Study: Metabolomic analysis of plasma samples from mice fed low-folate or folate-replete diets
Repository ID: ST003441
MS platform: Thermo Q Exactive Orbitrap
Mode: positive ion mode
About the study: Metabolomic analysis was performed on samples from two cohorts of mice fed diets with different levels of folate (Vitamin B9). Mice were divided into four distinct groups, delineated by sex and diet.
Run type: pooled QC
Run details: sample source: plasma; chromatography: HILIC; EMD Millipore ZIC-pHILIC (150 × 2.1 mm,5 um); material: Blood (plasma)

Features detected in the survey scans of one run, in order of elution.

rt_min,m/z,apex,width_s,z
0.10,266.139,4.2e4,32,-
0.18,151.098,2.3e5,9,-
0.18,175.098,4.0e4,7,-
0.20,394.046,3.9e4,84,-
0.20,244.191,3.8e4,19,-
0.20,212.115,3.7e4,18,-
0.24,184.108,3.7e4,12,-
0.26,278.247,4.2e4,10,-
0.26,303.903,4.0e4,27,-
0.30,212.180,7.1e4,19,-
0.30,212.078,5.2e4,17,-
0.30,198.149,3.9e4,52,-
0.32,187.108,5.3e4,77,-
0.32,89.079,4.5e4,29,-
0.32,370.185,4.2e4,11,-
0.32,287.221,4.1e4,17,-
0.32,318.170,4.0e4,6,-
0.34,245.150,3.7e4,17,-
0.36,169.072,3.9e4,12,-
0.36,165.139,3.9e4,7,-
0.40,441.297,4.4e4,69,-
0.42,175.098,4.7e4,19,-
0.42,293.175,4.7e4,23,-
0.42,144.102,4.0e4,13,-
0.44,151.098,2.4e5,9,-
0.44,176.093,6.2e4,50,-
0.44,191.093,4.4e4,43,-
0.44,124.051,4.4e4,15,-
0.44,284.295,4.2e4,11,-
0.44,165.077,4.2e4,15,-
0.44,153.077,4.1e4,15,-
0.44,164.093,4.1e4,9,-
0.44,125.084,4.0e4,7,-
0.46,120.081,4.1e4,32,-
0.46,135.081,4.0e4,11,-
0.46,181.108,3.8e4,9,-
0.46,154.050,3.7e4,10,-
0.50,71.085,4.6e4,11,-
0.50,135.067,4.3e4,9,-
0.50,202.108,4.2e4,15,-
0.50,248.150,3.9e4,58,-
0.52,280.121,4.3e4,26,-
0.52,278.248,4.1e4,15,-
0.52,517.904,3.8e4,11,-
0.56,903.818,4.2e4,34,-
0.56,153.132,3.9e4,7,-
0.56,788.612,3.8e4,15,-
0.58,229.191,4.4e4,10,-
0.60,111.080,3.7e4,30,-
0.62,150.066,4.6e4,21,-
0.62,79.021,3.8e4,13,-
0.62,196.108,3.8e4,53,-
0.64,308.196,4.6e4,35,-
0.64,248.164,3.9e4,23,-
0.67,165.091,3.8e4,30,-
0.69,209.154,4.7e4,17,-
0.69,199.097,4.1e4,16,-
0.71,132.102,4.1e4,41,-
0.71,295.166,4.0e4,19,-
0.73,238.199,1.3e5,61,-
0.75,205.108,4.7e4,21,-
0.75,138.091,4.2e4,21,-
0.75,135.081,4.0e4,9,-
0.77,212.075,4.5e4,17,-
0.77,335.158,4.4e4,47,-
0.77,238.180,3.8e4,15,-
0.79,103.087,2.6e5,9,-
0.79,119.082,9.4e4,10,-
0.79,144.077,5.6e4,17,-
0.79,141.102,4.5e4,32,-
0.79,91.054,3.9e4,50,-
0.79,287.222,3.7e4,30,-
0.81,151.098,2.8e5,7,-
0.81,178.109,6.1e4,10,-
0.81,139.098,6.0e4,21,-
0.81,155.093,4.0e4,19,-
0.83,358.162,5.1e4,26,-
0.83,370.185,4.4e4,40,-
0.85,111.092,1.6e5,11,-
0.85,87.092,1.4e5,10,-
0.85,128.118,1.1e5,10,-
0.85,157.085,4.3e4,33,-
0.85,153.127,3.9e4,17,-
0.87,135.097,5.8e4,44,-
0.87,903.818,4.4e4,43,-
0.87,239.212,3.9e4,38,-
0.89,143.107,4.6e4,41,-
0.89,261.160,4.4e4,44,-
0.89,205.108,4.3e4,34,-
0.89,308.091,3.7e4,16,-
0.91,167.093,6.5e4,46,-
0.91,229.191,4.6e4,43,-
0.91,89.079,4.5e4,38,-
0.91,161.082,4.0e4,16,-
0.93,223.096,5.8e4,64,-
0.93,278.248,4.3e4,40,-
0.93,123.040,4.2e4,28,-
0.95,195.123,7.7e4,41,-
0.95,211.108,4.2e4,19,-
0.95,165.139,4.2e4,32,-
